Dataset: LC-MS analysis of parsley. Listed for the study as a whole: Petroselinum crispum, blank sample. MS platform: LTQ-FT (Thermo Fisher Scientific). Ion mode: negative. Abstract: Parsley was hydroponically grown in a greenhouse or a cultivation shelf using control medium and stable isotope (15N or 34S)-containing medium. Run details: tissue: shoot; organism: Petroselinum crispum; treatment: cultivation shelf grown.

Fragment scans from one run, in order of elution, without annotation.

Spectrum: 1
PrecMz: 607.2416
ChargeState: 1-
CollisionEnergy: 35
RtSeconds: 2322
mz: [590.6041, 589.3347, 577.3469, 571.8094, 563.2901, 561.0807, 557.3065, 547.4782, 544.3924, 527.7310, 519.2930, 507.5146, 505.2440, 501.5369, 493.3378, 491.5596, 489.1113, 487.0949, 479.3804, 476.3912, 463.1693, 433.3247, 431.5221, 413.1411, 390.9154, 388.2314, 377.3753, 341.1378, 334.9961, 321.2472, 306.2632, 275.0028, 233.0589, 179.1514, 173.8026, 172.8620]
rel_int: [5, 100, 4, 9, 10, 4, 2, 30, 4, 5, 14, 10, 8, 3, 5, 5, 6, 2, 12, 5, 5, 4, 1, 4, 3, 5, 3, 2, 2, 4, 9, 15, 3, 2, 3, 2]

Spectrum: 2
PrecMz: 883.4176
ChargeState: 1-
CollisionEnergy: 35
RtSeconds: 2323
mz: [865.2169, 863.2784, 849.2189, 841.2575, 839.2488, 838.3884, 837.1566, 835.4368, 821.4048, 811.0990, 793.3143, 765.3629, 761.3228, 757.2311, 751.0042, 729.2628, 721.6520, 709.4907, 706.3299, 692.4692, 689.1148, 674.3699, 673.3526, 656.8809, 656.2779, 653.5527, 632.3295, 561.0760, 559.2473, 553.7855, 550.1702, 505.4789, 497.4083, 473.8833, 460.2327, 364.4066]
rel_int: [56, 15, 7, 15, 39, 14, 100, 8, 15, 6, 21, 9, 7, 11, 6, 11, 10, 7, 9, 10, 9, 84, 12, 12, 14, 18, 21, 21, 11, 7, 16, 8, 12, 12, 8, 15]

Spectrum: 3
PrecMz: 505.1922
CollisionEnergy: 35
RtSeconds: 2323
mz: [487.3219, 486.2326, 473.3946, 469.2930, 461.3489, 460.0992, 459.1439, 458.2636, 450.2645, 445.3387, 443.1767, 425.2674, 399.3490, 389.2187, 387.2171, 371.0507, 355.0889, 343.2593, 333.0824, 329.3691, 327.2881, 325.1850, 313.0910, 310.9523, 305.0687, 304.2201, 235.1187, 233.0731, 221.0663, 217.2306, 215.0253, 193.0578, 174.9674, 173.0410, 160.9472, 156.9231]
rel_int: [100, 14, 3, 15, 6, 4, 63, 12, 3, 25, 10, 13, 4, 4, 3, 6, 6, 7, 3, 24, 9, 14, 3, 9, 6, 4, 8, 4, 3, 4, 11, 8, 25, 12, 11, 12]

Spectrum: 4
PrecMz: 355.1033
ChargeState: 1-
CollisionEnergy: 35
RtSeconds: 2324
mz: [337.1131, 295.1650, 265.1373, 259.1526, 247.0548, 235.0775, 217.0131, 192.9868, 191.1521, 175.0016, 159.8972, 148.9236, 134.0675]
rel_int: [3, 4, 6, 2, 2, 10, 65, 100, 2, 41, 2, 2, 4]

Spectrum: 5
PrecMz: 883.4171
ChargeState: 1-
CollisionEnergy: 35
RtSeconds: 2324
mz: [865.2983, 864.3171, 847.2180, 845.3057, 840.1299, 839.3106, 838.5872, 837.2253, 823.3626, 797.3596, 795.9756, 793.2538, 775.3780, 768.3527, 767.2106, 766.5396, 752.4153, 708.5005, 706.4215, 692.2568, 688.3122, 674.2631, 671.9153, 645.2828, 619.4448, 563.1399, 550.2457, 542.9702, 540.4515, 498.5098, 497.3432, 437.4941, 428.1605, 365.1756, 364.2711, 343.2470]
rel_int: [79, 13, 20, 19, 23, 100, 10, 21, 33, 13, 25, 17, 25, 10, 17, 19, 11, 17, 42, 78, 23, 60, 10, 15, 12, 25, 25, 15, 24, 17, 16, 16, 16, 11, 24, 18]

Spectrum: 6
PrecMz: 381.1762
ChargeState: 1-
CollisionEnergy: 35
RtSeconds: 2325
mz: [363.3933, 320.9083, 293.1713, 249.1032, 233.1370, 161.0329, 159.0014, 112.9838]
rel_int: [1, 1, 1, 100, 3, 13, 1, 2]

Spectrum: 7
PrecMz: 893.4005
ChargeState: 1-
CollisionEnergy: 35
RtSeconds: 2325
mz: [877.8660, 875.4706, 874.7729, 862.6841, 861.4110, 849.3913, 848.4382, 831.9024, 807.5613, 806.5154, 805.2540, 803.5351, 778.5839, 777.5621, 776.6731, 773.4295, 731.1096, 729.4672, 717.4581, 713.2855, 705.3312, 699.5562, 683.5081, 671.3124, 655.3881, 625.0679, 589.4809, 585.3249, 551.2621, 517.0457, 506.3528, 501.2601, 483.3697, 465.3508, 411.1083, 327.3149]
rel_int: [40, 30, 42, 8, 13, 100, 70, 12, 29, 15, 7, 6, 25, 46, 8, 13, 7, 19, 11, 14, 10, 10, 6, 8, 7, 17, 6, 9, 21, 15, 14, 8, 8, 5, 5, 5]

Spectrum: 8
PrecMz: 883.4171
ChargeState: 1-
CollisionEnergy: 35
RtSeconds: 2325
mz: [866.5013, 858.5178, 852.1642, 848.0892, 840.1290, 839.4443, 838.1995, 802.1176, 797.7936, 796.3571, 791.7155, 776.4343, 775.3535, 762.8635, 761.1190, 759.5983, 730.4373, 720.2508, 719.2987, 703.6674, 693.3779, 690.1960, 676.9959, 675.3441, 671.2899, 669.4890, 664.3917, 626.5047, 615.0127, 590.0458, 572.2197, 513.3162, 500.3768, 494.9005, 460.2852, 360.0564]
rel_int: [74, 24, 41, 26, 54, 38, 100, 22, 17, 15, 27, 34, 13, 22, 17, 7, 11, 26, 6, 13, 57, 49, 23, 78, 24, 6, 11, 16, 27, 6, 17, 31, 6, 15, 8, 7]

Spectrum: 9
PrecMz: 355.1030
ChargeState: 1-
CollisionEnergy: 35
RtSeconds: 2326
mz: [337.2045, 295.0810, 265.1426, 259.0714, 247.0937, 235.1318, 223.2232, 217.0567, 207.1067, 193.0053, 190.9432, 175.0083, 160.0269, 149.0119, 134.0081]
rel_int: [4, 8, 6, 1, 2, 9, 1, 69, 1, 100, 2, 39, 2, 1, 2]

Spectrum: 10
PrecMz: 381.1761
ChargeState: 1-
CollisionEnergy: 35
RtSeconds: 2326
mz: [363.3067, 292.9858, 249.1850, 233.1526, 161.0000]
rel_int: [2, 2, 100, 2, 10]

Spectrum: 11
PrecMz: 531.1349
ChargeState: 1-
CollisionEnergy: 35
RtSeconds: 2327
mz: [513.2545, 495.3678, 494.4009, 487.7450, 487.1382, 485.2175, 483.1899, 468.9598, 457.1475, 453.4326, 451.2664, 447.1701, 445.1924, 443.3740, 429.3644, 413.4313, 399.4863, 393.2370, 355.2044, 351.2467, 337.2181, 335.3176, 297.1054, 223.2350, 189.0670]
rel_int: [46, 2, 8, 4, 100, 17, 2, 5, 1, 7, 4, 8, 7, 3, 6, 1, 2, 2, 66, 3, 17, 5, 7, 3, 7]

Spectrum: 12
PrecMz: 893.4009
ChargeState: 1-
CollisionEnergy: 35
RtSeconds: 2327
mz: [876.6581, 875.2695, 874.3681, 872.6446, 856.8730, 849.4988, 848.4459, 833.3022, 807.3892, 806.3578, 797.5424, 777.3643, 764.5775, 759.2789, 745.5762, 733.5507, 731.2825, 696.5695, 692.5417, 671.4986, 636.3304, 625.2479, 598.4868, 566.3583, 553.2475, 547.6981, 533.5715, 511.3171, 507.2465, 497.2856, 493.5590, 469.3631, 461.2611, 413.1729, 386.9642, 353.3848]
rel_int: [11, 38, 18, 28, 10, 57, 100, 45, 34, 13, 10, 18, 21, 18, 33, 15, 27, 10, 35, 12, 11, 17, 20, 21, 17, 17, 15, 19, 13, 56, 38, 17, 22, 13, 16, 11]

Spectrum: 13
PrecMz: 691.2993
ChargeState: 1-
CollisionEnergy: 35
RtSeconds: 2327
mz: [673.6185, 672.9953, 661.1108, 655.5233, 647.4360, 645.4476, 643.2265, 617.3099, 611.3928, 605.1447, 601.1447, 591.4791, 590.2365, 570.4596, 545.5104, 529.1794, 522.1544, 506.6646, 404.0475, 354.9038, 348.0438, 337.1316, 305.2289, 290.0274, 197.2206]
rel_int: [67, 100, 34, 44, 39, 12, 19, 9, 8, 36, 15, 9, 10, 16, 21, 12, 6, 16, 28, 14, 33, 13, 8, 14, 21]

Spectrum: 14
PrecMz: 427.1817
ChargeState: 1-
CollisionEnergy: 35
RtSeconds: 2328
mz: [386.2918, 384.0548, 382.2686, 381.3698, 368.2078, 341.2068, 323.9284, 283.1684, 250.0957, 245.8264, 242.9634, 241.9901, 235.7297]
rel_int: [6, 9, 64, 100, 4, 10, 20, 6, 7, 15, 6, 5, 9]

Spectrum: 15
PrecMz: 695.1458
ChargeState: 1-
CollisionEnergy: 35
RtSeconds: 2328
mz: [680.7713, 677.4661, 676.3001, 665.5640, 663.5231, 660.5435, 651.5005, 645.2542, 635.1784, 633.6420, 632.0916, 629.3347, 617.4405, 614.9731, 609.3874, 608.7744, 607.4001, 532.5901, 519.5327, 518.2540, 500.3499, 486.2881, 466.4725, 447.4156, 419.3206, 418.4417, 404.2017, 403.0931, 399.3815, 271.0877]
rel_int: [4, 38, 9, 4, 33, 7, 11, 11, 7, 5, 11, 9, 11, 7, 20, 10, 74, 2, 10, 100, 7, 15, 3, 8, 8, 7, 11, 7, 23, 17]

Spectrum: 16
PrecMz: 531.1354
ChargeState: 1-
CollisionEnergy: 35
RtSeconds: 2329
mz: [513.3304, 503.4203, 501.2294, 500.2093, 494.2038, 487.2824, 485.4228, 484.2099, 471.2114, 469.3231, 468.4606, 459.2079, 451.7834, 438.2654, 411.0111, 410.3317, 398.3577, 396.9436, 379.0203, 376.2659, 370.3619, 368.9372, 368.0869, 361.3022, 355.2199, 351.0057, 347.2343, 341.3157, 326.6556, 309.2155, 299.1477, 265.2901, 235.0044, 225.8740, 163.0816, 157.0124]
rel_int: [42, 4, 3, 6, 6, 100, 6, 4, 11, 16, 3, 5, 9, 2, 10, 5, 5, 2, 2, 2, 5, 11, 5, 3, 51, 4, 6, 8, 8, 3, 3, 13, 4, 4, 6, 6]

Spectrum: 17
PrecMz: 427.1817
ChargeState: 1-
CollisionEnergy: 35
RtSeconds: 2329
mz: [383.0861, 382.2504, 381.4053, 344.2122, 285.1947, 284.2205, 282.9690, 266.2607, 249.0927, 223.0262]
rel_int: [29, 65, 95, 63, 100, 54, 72, 16, 47, 44]

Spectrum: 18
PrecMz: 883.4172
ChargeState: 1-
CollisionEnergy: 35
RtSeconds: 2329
mz: [866.5858, 865.7167, 847.6536, 841.3858, 840.6061, 839.2897, 838.0233, 830.4236, 824.3477, 823.4420, 797.8366, 776.4127, 764.1657, 763.0437, 740.3078, 721.2285, 720.2093, 708.3499, 693.3748, 692.0978, 675.4238, 642.3239, 610.2498, 562.3459, 546.5127, 539.7322, 513.1301, 501.0074, 498.2065, 497.3968, 460.4608, 442.1400, 418.0832, 365.2943, 358.2338, 346.1378]
rel_int: [15, 22, 59, 26, 29, 58, 5, 14, 6, 36, 7, 11, 24, 32, 28, 15, 7, 29, 54, 29, 100, 25, 25, 8, 19, 12, 23, 39, 43, 13, 17, 32, 7, 12, 5, 34]

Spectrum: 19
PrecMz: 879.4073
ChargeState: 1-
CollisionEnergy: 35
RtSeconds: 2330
mz: [862.4669, 861.4276, 860.3872, 859.4190, 840.1505, 835.0352, 829.2802, 819.5244, 817.6037, 780.5594, 747.5901, 716.4328, 703.5779, 702.6142, 691.5489, 669.3365, 656.6363, 616.4031, 614.4065, 604.0582, 585.2847, 550.5399, 549.4731, 536.3346, 497.3479, 494.3058, 493.3992, 492.2477, 462.1069, 458.1819, 457.2843, 434.4638, 431.3436, 373.1958, 327.2302, 287.8456]
rel_int: [6, 29, 18, 6, 14, 73, 13, 17, 6, 7, 22, 13, 7, 6, 6, 13, 6, 7, 10, 7, 13, 7, 6, 18, 52, 12, 18, 100, 33, 8, 7, 13, 7, 8, 7, 11]

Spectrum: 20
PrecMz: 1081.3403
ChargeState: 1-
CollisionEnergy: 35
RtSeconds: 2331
mz: [1063.8481, 935.9908, 886.5260, 866.5021, 855.7888, 817.4130, 582.9745, 581.3394]
rel_int: [24, 36, 26, 49, 29, 81, 25, 100]

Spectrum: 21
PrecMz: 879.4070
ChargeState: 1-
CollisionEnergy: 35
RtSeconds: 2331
mz: [860.6746, 848.5242, 842.5074, 835.9329, 835.2520, 807.7319, 792.4141, 763.3424, 755.2352, 747.6240, 746.4595, 721.4903, 717.0903, 716.0849, 715.2757, 702.4382, 701.4794, 677.4016, 673.1356, 670.4567, 596.5427, 556.1797, 541.2299, 497.3406, 495.3315, 494.5248, 493.4448, 492.2213, 483.7047, 471.2676, 406.4526, 361.3970, 347.3626, 330.1935, 307.2392, 250.9869]
rel_int: [27, 27, 11, 12, 100, 11, 22, 23, 22, 20, 9, 13, 44, 10, 14, 29, 21, 12, 27, 9, 19, 24, 32, 79, 10, 9, 17, 42, 11, 25, 12, 10, 9, 11, 25, 13]

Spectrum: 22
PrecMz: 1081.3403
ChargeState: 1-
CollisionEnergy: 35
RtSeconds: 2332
mz: [1064.3619, 1051.6892, 1038.3915, 961.8268, 744.2387, 698.4564, 584.0809, 550.0629, 516.3328]
rel_int: [46, 70, 100, 37, 21, 67, 46, 27, 25]

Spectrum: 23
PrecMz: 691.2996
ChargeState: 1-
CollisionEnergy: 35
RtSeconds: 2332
mz: [673.3953, 659.6207, 655.5036, 601.4740, 587.4920, 557.3708, 505.5247, 479.1517, 463.2148, 316.9510]
rel_int: [100, 14, 13, 10, 27, 28, 21, 7, 6, 17]

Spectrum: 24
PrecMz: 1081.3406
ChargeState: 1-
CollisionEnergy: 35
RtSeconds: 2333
mz: [1060.5752, 1037.4419, 948.3412, 872.2195, 804.3076, 803.3402, 778.4949, 761.5789, 585.0533]
rel_int: [28, 41, 100, 10, 17, 12, 40, 17, 75]

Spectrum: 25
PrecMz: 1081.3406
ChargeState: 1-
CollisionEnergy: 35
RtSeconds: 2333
mz: [1064.1719, 1051.3549, 1040.8141, 1038.1368, 996.6279, 938.1180, 847.5055, 785.6210, 678.2816, 597.4805, 586.9851, 584.1176, 550.5050, 497.1133, 436.0647]
rel_int: [83, 16, 15, 93, 52, 100, 13, 9, 42, 96, 7, 46, 40, 14, 37]

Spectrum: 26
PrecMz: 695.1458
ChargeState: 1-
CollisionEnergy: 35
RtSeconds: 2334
mz: [679.4919, 678.6392, 677.4165, 665.1710, 664.4809, 663.4316, 652.7734, 651.5711, 649.3175, 648.4780, 647.2963, 634.6270, 629.5360, 615.4651, 604.5555, 578.5393, 573.4683, 566.3366, 561.3121, 550.9859, 549.1340, 537.4735, 534.6190, 528.5950, 520.0030, 519.2268, 518.5027, 514.4648, 509.2328, 486.4301, 452.3921, 439.0270, 423.1811, 336.3536, 323.3013, 277.3359]
rel_int: [18, 16, 73, 6, 6, 22, 100, 29, 11, 16, 20, 10, 11, 3, 11, 8, 18, 4, 9, 6, 8, 42, 15, 25, 21, 63, 8, 12, 3, 27, 4, 28, 3, 10, 7, 24]

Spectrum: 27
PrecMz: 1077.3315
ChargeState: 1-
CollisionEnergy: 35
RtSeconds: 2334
mz: [1029.4287, 801.3402, 724.6136, 579.1180, 507.4447]
rel_int: [34, 40, 10, 33, 100]

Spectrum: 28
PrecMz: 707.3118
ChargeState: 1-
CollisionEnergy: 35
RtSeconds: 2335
mz: [689.4531, 675.1085, 661.5157, 658.9809, 647.5339, 627.2996, 619.7120, 575.2540, 565.1273, 533.1181, 531.3573, 498.9384, 498.3234, 412.6936, 399.1615, 377.3538, 365.4045]
rel_int: [69, 13, 26, 43, 13, 34, 51, 54, 81, 23, 100, 16, 40, 20, 24, 28, 25]

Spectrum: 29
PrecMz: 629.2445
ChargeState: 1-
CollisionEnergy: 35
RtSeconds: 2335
mz: [611.3885, 593.0864, 585.3465, 510.4644, 509.1901, 500.5747, 497.3196, 467.4980, 453.5525, 452.8485, 449.2926, 445.4562, 443.1568, 431.4131, 407.4072, 391.3458, 385.4559, 375.2519, 361.2336, 355.0735, 337.1610, 335.2888, 317.3870, 315.1793, 291.1865, 277.2040, 273.2224, 254.8338, 243.0691, 235.1914, 221.2720, 219.1568, 216.9379, 203.1352, 193.1035, 182.9538]
rel_int: [8, 5, 2, 2, 1, 1, 1, 3, 1, 2, 1, 1, 63, 3, 2, 1, 1, 1, 2, 7, 16, 3, 2, 1, 100, 4, 71, 1, 1, 10, 1, 3, 3, 1, 8, 2]

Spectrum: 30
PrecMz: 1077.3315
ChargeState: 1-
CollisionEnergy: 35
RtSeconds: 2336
mz: [1059.7444, 1058.7209, 974.6479, 952.7817, 855.6407, 806.5011]
rel_int: [25, 14, 16, 28, 38, 100]
